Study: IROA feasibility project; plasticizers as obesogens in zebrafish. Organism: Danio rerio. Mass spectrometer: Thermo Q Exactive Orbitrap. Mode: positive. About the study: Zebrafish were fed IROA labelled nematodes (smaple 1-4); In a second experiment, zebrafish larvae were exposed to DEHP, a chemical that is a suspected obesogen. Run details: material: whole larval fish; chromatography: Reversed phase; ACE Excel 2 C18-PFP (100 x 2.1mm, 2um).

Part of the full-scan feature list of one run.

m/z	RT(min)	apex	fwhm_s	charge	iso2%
81.521	14.49	1.1e5	1	-	-
375.250	14.51	7.9e4	4	1	-
512.413	14.51	4.8e4	3	1	-
227.128	14.51	4.4e4	4	-	-
370.294	14.51	1.3e5	4	1	-
203.107	14.53	1.8e5	3	1	-
262.143	14.53	2.8e5	3	1	-
161.096	14.53	5.6e4	3	-	-
273.184	14.54	6.7e4	3	1	-
84.058	14.54	4.8e4	5	-	-
570.456	14.55	1.1e5	6	1	-
81.521	14.56	9.1e4	1	-	-
310.309	14.56	8.2e4	3	1	-
350.303	14.56	6.5e4	3	1	14
328.319	14.56	5.0e4	3	1	-
221.153	14.57	1.0e5	3	1	-
81.521	14.58	8.9e4	4	-	-
265.252	14.58	4.3e4	3	-	-
283.262	14.59	2.3e5	3	1	-
468.388	14.59	7.4e4	3	1	-
88.076	14.59	1.2e5	3	-	-
343.153	14.60	3.1e5	7	1	3
360.180	14.60	1.6e5	6	1	-
85.076	14.60	8.5e4	1	-	-
331.224	14.60	5.4e4	3	1	-
297.241	14.61	9.3e4	3	1	-
526.430	14.63	1.9e5	6	1	6
84.058	14.63	4.2e4	5	-	-
273.206	14.64	9.6e4	3	1	-
295.188	14.64	4.3e4	4	-	-
443.238	14.65	8.5e4	7	-	-
88.076	14.66	1.2e5	3	-	-
403.246	14.66	1.1e5	7	1	-
81.521	14.66	8.6e4	2	-	-
84.058	14.66	4.2e4	2	-	-
424.364	14.66	1.1e5	3	1	-
808.579	14.67	9.8e4	13	-	-
299.257	14.68	8.3e4	7	1	-
81.521	14.69	8.1e4	2	-	-
482.405	14.70	2.9e5	6	1	5
487.357	14.70	4.7e4	6	1	-
335.124	14.72	2.7e5	3	1	3
808.589	14.72	9.3e4	1	-	-
91.054	14.72	8.8e4	2	-	-
81.520	14.73	7.7e4	1	-	-
324.217	14.73	7.1e4	3	1	-
190.050	14.73	6.2e4	3	-	-
283.262	14.73	4.5e4	4	1	-
275.258	14.73	1.8e5	3	1	-
297.240	14.73	1.2e5	3	1	-
85.076	14.75	5.4e4	1	-	-
84.058	14.75	4.6e4	5	-	-
380.335	14.76	1.9e5	3	1	-
228.268	14.76	9.4e4	5	1	-
385.291	14.76	7.8e4	3	1	-
363.308	14.76	7.8e4	3	1	-
88.076	14.77	1.3e5	7	1	-
421.353	14.78	8.3e4	5	1	-
81.521	14.78	6.9e4	3	-	-
443.335	14.79	1.6e5	4	1	5
213.185	14.79	4.7e4	4	-	-
228.233	14.80	1.8e5	3	1	-
371.100	14.82	2.8e5	3	1	21
224.062	14.82	5.2e4	3	-	-
223.063	14.82	3.3e5	3	-	-
190.071	14.82	2.5e5	3	-	-
167.055	14.82	2.5e5	3	-	-
297.081	14.82	2.4e5	3	1	16
149.045	14.82	1.6e5	3	-	-
303.253	14.82	5.7e4	3	1	-
494.173	14.83	5.8e4	3	1	31
81.520	14.83	6.0e4	2	-	-
84.058	14.83	4.4e4	5	-	-
336.309	14.84	2.6e5	3	1	-
319.284	14.84	1.5e5	3	1	-
341.265	14.84	1.1e5	3	1	-
227.200	14.84	5.6e4	10	-	-
88.076	14.85	1.2e5	5	-	-
210.221	14.86	4.6e4	3	-	-
377.324	14.87	2.0e5	7	1	-
399.308	14.87	1.8e5	5	1	-
299.257	14.87	5.4e4	3	-	-
850.251	14.87	5.2e4	27	-	-
81.521	14.87	6.4e4	4	-	-
84.058	14.88	4.1e4	3	-	-
238.198	14.89	8.2e4	5	-	-
84.058	14.90	4.1e4	5	-	-
329.210	14.90	4.1e4	3	-	-
88.076	14.91	1.2e5	14	-	-
784.571	14.94	8.7e4	121	-	-
275.258	14.94	2.2e5	3	1	-
297.239	14.94	1.5e5	3	1	-
292.283	14.95	1.1e5	3	1	-
333.299	14.96	2.3e5	7	1	-
355.280	14.96	2.0e5	7	1	-
151.096	14.96	5.4e4	18	-	-
299.256	14.97	1.1e5	3	1	-
339.289	14.98	5.2e4	4	1	-
81.520	14.98	5.1e4	3	-	-
261.184	14.99	7.1e4	3	1	-
84.058	15.00	4.4e4	2	-	-
81.520	15.01	5.4e4	4	-	-
783.571	15.02	3.2e5	134	-	-
199.169	15.04	2.6e5	3	1	-
111.117	15.04	1.5e5	3	1	-
805.555	15.04	4.5e4	94	-	-
403.231	15.05	1.4e5	2	1	-
425.215	15.05	4.9e4	2	1	-
84.058	15.06	4.4e4	3	-	-
306.299	15.07	9.2e4	7	1	-
85.076	15.07	6.4e4	2	-	-
289.273	15.07	1.2e5	7	1	-
311.255	15.07	1.0e5	7	1	-
301.215	15.07	6.3e4	3	1	-
84.058	15.07	4.5e4	5	-	-
299.257	15.09	9.4e4	3	1	-
255.231	15.10	4.4e4	16	-	-
804.548	15.11	8.2e4	105	-	-
349.201	15.12	2.0e5	3	1	-
371.182	15.12	1.5e5	3	1	-
366.226	15.12	9.3e4	3	1	-
88.076	15.13	1.2e5	3	-	-
81.520	15.16	4.5e4	5	-	-
88.076	15.17	1.2e5	3	-	-
84.058	15.17	4.5e4	6	-	-
300.290	15.18	1.9e5	3	1	-
253.288	15.19	5.6e4	14	-	-
443.238	15.20	1.4e5	3	1	-
438.283	15.20	9.4e4	3	1	-
143.106	15.20	6.7e4	3	-	-
403.247	15.20	5.8e4	3	1	-
125.096	15.21	2.9e5	3	1	-
85.076	15.21	8.8e4	1	-	-
81.520	15.23	4.3e4	2	-	-
221.153	15.23	1.3e5	3	1	-
90.526	15.23	1.1e5	4	-	-
280.263	15.24	4.6e4	3	1	-
429.261	15.26	1.8e5	3	1	-
149.023	15.26	1.6e5	6	1	-
424.306	15.26	5.1e4	3	1	-
438.379	15.26	4.3e4	4	1	-
85.076	15.27	8.4e4	1	-	-
90.526	15.31	1.1e5	20	-	-
88.076	15.31	1.2e5	3	-	-
90.977	15.31	9.9e4	233	-	-
338.342	15.35	5.8e4	9	1	-
356.353	15.35	4.4e4	3	-	-
394.354	15.36	6.3e4	5	1	-
88.076	15.41	1.1e5	3	-	-
85.076	15.42	6.1e4	2	-	-
119.086	15.42	2.1e5	3	1	-
221.153	15.44	1.9e5	3	1	-
217.159	15.44	5.1e4	3	-	-
350.325	15.45	7.3e4	3	1	47
88.076	15.45	1.1e5	2	1	-
228.232	15.46	4.2e4	5	-	-
279.158	15.49	1.2e5	4	1	-
429.261	15.49	5.9e4	3	1	-
167.034	15.49	4.5e4	3	-	-
251.047	15.49	9.0e4	3	1	-
149.023	15.50	1.3e5	5	-	-
407.278	15.50	7.5e4	3	-	-
85.076	15.51	6.6e4	1	-	-
88.076	15.55	1.2e5	9	-	-
459.244	15.56	4.2e4	59	-	-
135.080	15.58	7.8e4	3	-	-
371.314	15.58	4.1e4	7	1	-
286.309	15.59	5.3e4	5	1	-
311.294	15.62	1.1e5	3	1	-
85.076	15.64	9.0e4	1	-	-
559.132	15.67	2.6e5	3	1	38
519.140	15.67	1.4e5	3	-	-
521.138	15.67	5.2e4	2	1	-
167.055	15.67	4.3e4	3	-	-
537.148	15.67	8.9e4	3	1	36
520.139	15.67	7.8e4	3	-	-
190.071	15.67	6.2e4	3	-	-
568.188	15.67	5.0e4	2	1	37
297.080	15.67	4.1e4	4	1	-
223.063	15.68	1.7e5	3	-	-
331.190	15.68	1.2e5	3	1	-
85.076	15.68	1.1e5	1	-	-
924.270	15.71	4.7e4	17	1	-
71.085	15.72	5.2e4	1	-	-
96.056	15.74	4.4e4	36	-	-
88.076	15.74	1.2e5	18	-	-
85.076	15.74	2.4e5	1	-	-
256.299	15.74	1.7e5	7	-	-
369.350	15.74	1.7e5	119	-	-
453.241	15.74	8.3e4	83	1	-
389.266	15.74	4.8e4	6	-	-
235.205	15.75	5.6e4	4	-	-
84.058	15.75	6.5e4	30	-	-
393.200	15.75	7.3e4	23	-	-
926.271	15.75	4.1e4	17	-	-
71.085	15.76	1.6e5	7	-	-
437.231	15.76	1.5e5	111	1	-
809.583	15.76	9.4e4	107	-	-
243.188	15.76	6.7e4	2	-	-
84.057	15.76	5.6e4	1	-	-
90.526	15.77	1.2e5	12	-	-
219.175	15.77	8.7e4	2	-	-
85.101	15.77	6.0e4	3	-	-
393.203	15.77	4.4e4	3	-	-
83.080	15.77	5.3e4	4	-	-
304.297	15.78	1.3e5	4	-	-
109.522	15.78	1.3e5	321	-	-
81.521	15.78	4.7e4	2	-	-
111.066	15.78	8.1e4	34	-	-
85.101	15.78	6.1e4	5	-	-
241.891	15.79	5.8e4	2	-	-
411.212	15.79	4.9e4	3	-	-
84.064	15.79	3.4e5	2	-	-
808.579	15.79	1.8e5	65	-	-
732.551	15.79	6.1e4	104	1	-
90.976	15.80	1.2e5	23	-	-
243.189	15.80	6.0e4	3	-	-
83.040	15.80	5.3e4	3	-	-
356.351	15.80	7.0e4	7	-	-
243.266	15.81	9.5e4	1	-	-
646.537	15.81	5.6e4	3	1	-
83.041	15.81	4.6e4	7	-	-
242.388	15.81	2.5e5	3	-	-
405.262	15.81	1.4e5	2	1	-
313.272	15.81	5.0e4	3	-	-
422.290	15.82	1.4e5	2	1	-
331.285	15.82	8.4e4	4	1	-
109.101	15.82	4.7e4	3	-	-
85.076	15.83	1.9e5	1	-	-
427.243	15.83	9.9e4	3	1	-
127.111	15.83	2.5e5	3	-	-
83.080	15.83	5.0e4	8	-	-
808.582	15.84	1.7e5	18	-	-
74.060	15.84	2.1e5	7	-	-
84.058	15.84	7.8e4	19	-	-
74.060	15.86	1.9e5	3	-	-
90.526	15.86	1.0e5	7	-	-
113.071	15.86	4.8e4	1	-	-
85.076	15.89	1.5e5	1	-	-
434.467	15.93	4.2e4	3	-	-
85.076	15.97	1.3e5	1	-	-
88.076	16.00	1.2e5	9	-	-
90.526	16.02	9.2e4	10	-	-
337.235	16.03	3.0e5	4	1	-
85.076	16.03	8.7e4	1	-	-
433.991	16.03	4.2e4	2	-	-
332.278	16.04	2.6e5	4	1	-
259.190	16.04	4.4e4	4	1	-
313.272	16.08	1.6e5	4	1	-
256.263	16.08	2.1e5	4	1	-
255.231	16.08	8.0e4	4	1	-
389.268	16.10	8.0e4	3	1	-
107.967	16.11	6.8e4	140	-	-
88.076	16.14	1.2e5	1	-	-
85.076	16.14	8.6e4	1	-	-
90.526	16.14	7.8e4	2	-	-
127.112	16.15	2.6e5	3	1	-
422.290	16.15	5.8e4	3	1	-
427.243	16.15	4.6e4	3	-	-
452.241	16.16	2.5e5	95	-	-
282.279	16.17	1.5e5	3	1	-
782.567	16.18	3.4e5	16	-	-
434.465	16.19	4.3e4	2	-	-
85.076	16.21	9.6e4	1	-	-
808.579	16.21	1.4e5	9	-	-
88.076	16.24	1.2e5	12	-	-
90.526	16.24	7.5e4	4	-	-
85.076	16.25	9.5e4	2	-	-
90.526	16.25	7.6e4	5	-	-
85.076	16.29	7.9e4	1	-	-
808.589	16.30	1.1e5	3	-	-
90.976	16.32	1.3e5	30	-	-
80.948	16.32	8.7e4	162	-	-
446.338	16.33	5.6e4	21	1	-
467.317	16.36	2.8e5	23	1	-
462.360	16.36	2.6e5	22	1	7
782.564	16.37	3.0e5	42	-	-
88.076	16.40	1.1e5	3	-	-
808.579	16.40	1.2e5	43	-	-
85.076	16.40	1.0e5	2	-	-
90.526	16.40	7.5e4	7	-	-
445.334	16.42	1.8e5	24	-	-
370.355	16.43	4.7e4	113	-	-
405.262	16.43	4.4e4	5	1	-
90.976	16.46	1.3e5	8	-	-
90.526	16.46	6.8e4	1	-	-
85.076	16.47	9.2e4	2	-	-
179.070	16.48	5.2e4	3	-	-
88.076	16.52	1.2e5	4	-	-
85.076	16.57	7.3e4	1	-	-
90.526	16.59	7.3e4	7	-	-
436.340	16.62	7.9e4	6	-	-
279.158	16.62	2.1e5	7	1	-
113.132	16.62	5.0e4	5	-	-
449.337	16.62	5.0e4	6	-	-
71.085	16.63	7.7e4	7	-	-
167.033	16.64	1.0e5	6	-	-
422.327	16.65	8.6e4	6	-	-
429.240	16.65	5.9e4	7	-	-
633.151	16.69	2.1e5	3	1	43
371.100	16.69	1.8e5	3	1	26
223.063	16.69	1.5e5	3	-	-
445.120	16.69	1.1e5	4	1	23
402.357	16.71	4.9e4	5	-	-
216.922	16.73	6.6e4	95	-	-
90.526	16.80	8.1e4	8	-	-
80.948	16.80	7.8e4	22	-	-
81.045	16.83	9.1e4	14	-	-
90.976	16.84	1.7e5	32	-	-
699.593	16.84	7.0e4	28	-	-
786.591	16.84	5.4e4	20	-	-
81.520	16.84	4.6e4	1	-	-
167.100	16.84	8.2e4	105	-	-
104.107	16.85	1.2e5	29	-	-
81.045	16.85	9.5e4	1	-	-
141.072	16.86	5.4e4	19	-	-
177.113	16.86	6.8e4	50	-	-
130.061	16.86	4.3e4	72	-	-
143.081	16.87	3.6e5	155	-	-
81.045	16.87	8.9e4	1	-	-
806.565	16.87	7.9e4	19	-	-
721.575	16.87	5.7e4	19	-	-
88.076	16.87	1.7e5	28	-	-
122.097	16.89	4.8e4	18	-	-
111.066	16.89	1.8e5	18	-	-
81.045	16.89	1.0e5	5	-	-
226.951	16.89	8.4e4	79	-	-
72.081	16.89	7.0e4	19	-	-
133.076	16.89	6.2e4	20	-	-
139.097	16.90	4.3e4	19	-	-
785.583	16.91	1.7e5	19	-	-
94.065	16.92	9.6e4	23	-	-
90.526	16.92	7.6e4	8	-	-
119.090	16.94	7.0e4	23	-	-
289.177	16.94	4.7e4	33	-	-
194.118	16.94	7.3e4	33	-	-
206.140	16.95	5.8e4	24	-	-
122.547	16.96	1.0e5	19	-	-
74.096	16.96	6.8e4	40	-	-
225.135	16.96	5.6e4	29	-	-
84.081	16.96	4.4e4	71	-	-
784.581	16.97	3.4e5	22	-	-
768.551	16.97	1.0e5	11	1	-
146.980	16.97	2.1e5	30	-	-
353.218	16.97	5.8e4	27	-	-
838.509	16.97	4.3e4	15	-	-
81.520	16.98	4.2e4	1	-	-
141.102	16.99	4.8e4	42	-	-
760.571	17.00	2.7e5	16	1	-
781.556	17.00	2.0e5	14	-	-
81.520	17.00	4.5e4	1	-	-
165.113	17.01	2.5e5	70	-	-
112.087	17.02	2.9e5	1	-	-
151.098	17.02	1.3e5	4	-	-
86.060	17.02	9.9e4	1	-	-
115.086	17.02	8.5e4	18	-	-
142.098	17.02	7.4e4	6	-	-
119.081	17.02	4.7e4	2	-	-
117.066	17.02	3.0e5	2	1	33
127.086	17.02	8.0e4	2	-	-
164.082	17.02	5.2e4	3	-	-
135.066	17.02	1.4e5	17	-	-
114.068	17.02	1.1e5	2	-	-
97.052	17.02	9.7e4	2	-	-
187.098	17.02	5.8e4	4	-	-
137.090	17.02	4.9e4	4	-	-
74.060	17.03	3.4e5	32	-	-
152.082	17.03	3.1e5	5	-	-
154.098	17.03	1.9e5	4	-	-
178.084	17.03	1.7e5	4	-	-
165.077	17.03	1.4e5	3	-	-
141.079	17.03	8.2e4	3	-	-
150.103	17.03	7.8e4	4	-	-
76.039	17.03	6.0e4	3	-	-
169.085	17.03	5.8e4	2	-	-
119.048	17.03	4.5e4	2	-	-
200.093	17.03	2.5e5	6	-	-
73.052	17.03	2.2e5	4	-	-
82.042	17.03	2.0e5	1	-	-
177.077	17.03	1.5e5	4	-	-
106.040	17.03	1.3e5	5	-	-
188.093	17.03	8.2e4	3	-	-
71.060	17.03	8.0e4	69	-	-
181.108	17.03	6.6e4	3	-	-
156.076	17.03	4.6e4	3	-	-
108.056	17.04	3.3e5	2	-	-
136.050	17.04	2.6e5	4	-	-
162.090	17.04	1.8e5	3	-	-
199.085	17.04	1.4e5	5	-	-
198.107	17.04	1.0e5	4	-	-
138.102	17.04	2.7e5	4	-	-
159.066	17.04	2.5e5	5	-	-
147.067	17.04	1.5e5	5	-	-
146.071	17.04	9.4e4	4	-	-
80.049	17.04	2.0e5	5	-	-
139.074	17.04	9.5e4	3	-	-
150.090	17.04	7.7e4	3	-	-
214.108	17.04	6.4e4	4	-	-
109.063	17.05	3.2e5	5	-	-
161.094	17.05	1.8e5	2	-	-
